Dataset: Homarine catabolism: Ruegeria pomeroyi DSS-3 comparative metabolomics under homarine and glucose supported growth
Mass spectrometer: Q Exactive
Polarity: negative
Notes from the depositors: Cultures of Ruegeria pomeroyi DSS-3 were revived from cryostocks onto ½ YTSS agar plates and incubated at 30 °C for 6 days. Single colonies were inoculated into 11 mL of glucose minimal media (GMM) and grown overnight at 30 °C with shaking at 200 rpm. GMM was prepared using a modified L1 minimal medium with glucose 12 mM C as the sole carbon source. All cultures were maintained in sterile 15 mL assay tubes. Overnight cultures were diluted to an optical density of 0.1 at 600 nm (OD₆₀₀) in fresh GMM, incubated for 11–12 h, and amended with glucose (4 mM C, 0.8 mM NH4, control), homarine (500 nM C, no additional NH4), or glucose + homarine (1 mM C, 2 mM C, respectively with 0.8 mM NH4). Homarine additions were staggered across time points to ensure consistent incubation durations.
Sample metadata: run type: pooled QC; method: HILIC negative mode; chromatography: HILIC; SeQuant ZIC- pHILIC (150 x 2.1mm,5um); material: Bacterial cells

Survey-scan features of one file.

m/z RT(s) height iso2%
61.001 162 9.3e4 -
130.040 163 1.2e5 -
214.080 163 9.4e4 -
92.024 164 2.2e5 -
145.051 164 1.8e5 -
120.055 164 1.7e5 -
121.051 164 1.3e5 -
118.040 164 1.0e5 -
131.035 164 9.4e4 -
122.035 164 8.8e4 -
171.067 164 8.5e4 -
61.017 164 8.4e4 -
163.062 164 8.3e4 -
159.067 164 7.8e4 -
186.078 164 6.7e4 -
61.115 164 6.2e4 -
66.008 164 6.0e4 -
91.029 164 3.3e5 -
99.019 164 8.4e4 -
96.055 164 7.0e4 -
111.019 164 6.1e4 -
96.976 165 3.0e5 -
147.067 165 9.4e4 -
133.051 165 1.0e5 -
100.984 166 5.9e4 -
141.000 166 5.9e4 -
96.976 167 3.3e5 -
61.001 167 9.4e4 -
61.115 168 7.0e4 -
117.927 168 3.2e5 -
91.029 169 3.3e5 -
82.040 169 3.1e5 -
65.013 169 2.6e5 -
92.024 169 2.4e5 -
66.008 169 1.1e5 -
171.067 169 9.8e4 -
133.051 169 9.8e4 -
163.062 169 9.5e4 -
147.067 169 8.7e4 -
159.067 169 8.4e4 -
95.024 169 7.7e4 -
107.024 169 7.2e4 -
186.078 169 7.0e4 -
122.035 169 6.9e4 -
93.008 169 6.2e4 -
96.055 169 6.0e4 -
61.017 169 1.3e5 -
130.040 169 1.2e5 -
131.035 169 1.2e5 -
157.051 169 7.3e4 -
145.051 170 1.6e5 -
148.051 170 1.0e5 -
138.066 170 7.9e4 -
108.055 170 7.5e4 -
134.071 170 5.7e4 -
90.008 171 5.6e4 -
96.976 172 3.2e5 -
117.927 172 3.0e5 -
132.056 172 2.1e5 -
118.926 172 8.8e4 -
82.048 172 6.0e4 -
61.016 173 9.5e4 -
117.927 174 3.0e5 -
99.019 174 6.1e4 -
214.081 175 8.8e4 -
96.976 175 3.4e5 -
107.043 176 1.7e5 -
130.040 176 1.5e5 -
121.051 176 1.4e5 -
135.067 176 5.8e4 -
122.035 176 7.9e4 -
117.927 179 3.0e5 -
61.017 179 1.3e5 -
91.029 180 2.5e5 -
117.927 180 2.9e5 -
214.081 181 8.4e4 -
96.976 181 3.1e5 -
117.927 182 2.9e5 -
61.017 182 1.9e5 -
122.035 183 5.5e4 -
61.017 184 1.8e5 -
96.976 184 3.3e5 -
233.066 184 1.0e5 -
130.063 186 1.9e5 -
131.035 186 8.6e4 -
96.976 186 3.0e5 -
117.927 188 3.2e5 -
61.017 188 1.4e5 -
61.001 188 9.8e4 -
100.039 190 5.8e4 -
96.976 190 3.3e5 -
61.017 191 1.7e5 -
73.028 191 1.3e5 -
133.051 191 7.6e4 -
115.075 193 1.1e5 -
130.063 193 1.2e5 -
214.081 194 7.9e4 -
115.075 195 9.7e4 -
102.055 196 7.8e4 -
107.035 196 2.0e5 -
214.081 196 7.5e4 -
61.016 197 1.6e5 -
61.017 197 7.5e4 -
130.040 199 3.5e5 -
171.067 199 3.4e5 -
131.035 199 3.3e5 -
148.051 199 3.1e5 -
157.051 199 3.1e5 -
147.067 199 3.0e5 -
105.045 199 2.9e5 -
163.062 199 2.9e5 -
175.062 199 2.8e5 -
122.035 199 2.5e5 -
159.067 199 2.4e5 -
150.066 199 2.3e5 -
136.051 199 2.0e5 -
200.094 199 1.8e5 -
123.055 199 1.7e5 -
186.078 199 1.7e5 -
124.050 199 1.6e5 -
119.024 199 1.6e5 -
172.062 199 1.6e5 -
146.071 199 1.5e5 -
173.082 199 1.5e5 -
162.066 199 1.5e5 -
189.077 199 1.5e5 -
90.008 199 1.4e5 -
177.077 199 1.4e5 -
133.040 199 1.4e5 -
108.055 199 1.4e5 -
149.046 199 1.2e5 -
198.078 199 1.2e5 -
144.056 199 1.2e5 -
161.046 199 1.2e5 -
161.082 199 1.0e5 -
202.073 199 1.0e5 -
138.066 199 1.0e5 -
216.088 199 9.6e4 -
190.073 199 9.4e4 -
225.089 199 9.4e4 -
96.055 199 8.9e4 -
135.055 199 8.5e4 -
185.082 199 8.2e4 -
187.062 199 7.7e4 -
96.959 199 7.7e4 -
191.093 199 7.7e4 -
160.062 199 7.6e4 -
160.051 199 7.6e4 -
156.056 199 7.2e4 -
151.061 199 7.1e4 -
174.078 199 7.1e4 -
162.078 199 7.0e4 -
204.088 199 6.7e4 -
146.035 199 6.6e4 -
89.013 199 6.4e4 -
210.078 199 6.4e4 -
149.082 199 6.1e4 -
184.062 199 6.0e4 -
164.082 199 6.0e4 -
165.077 199 5.6e4 -
92.024 200 1.6e5 -
117.927 202 3.4e5 -
61.017 202 9.2e4 -
160.972 205 5.5e4 -
186.006 205 3.3e5 -
61.017 205 1.4e5 -
118.926 205 9.5e4 -
96.976 205 3.5e5 -
110.974 205 2.2e5 -
158.045 206 2.1e5 -
169.069 206 8.6e4 -
82.953 207 2.9e5 -
92.024 207 1.9e5 -
136.050 207 1.1e5 -
122.035 207 7.3e4 -
133.051 209 1.1e5 -
141.000 209 5.8e4 -
61.017 210 1.8e5 -
102.055 210 8.2e4 -
107.035 210 2.2e5 -
61.017 210 1.6e5 -
91.029 211 3.4e5 -
132.056 211 3.0e5 -
120.055 211 1.8e5 -
121.051 211 1.8e5 -
145.051 211 1.7e5 -
130.040 211 1.4e5 -
131.035 211 1.3e5 -
118.040 211 1.1e5 -
163.062 211 1.0e5 -
157.051 211 9.5e4 -
171.067 211 9.4e4 -
107.024 211 8.9e4 -
122.035 211 8.3e4 -
159.067 211 8.0e4 -
186.078 211 6.6e4 -
90.008 211 6.3e4 -
108.055 211 5.8e4 -
146.071 211 5.5e4 -
214.080 211 9.9e4 -
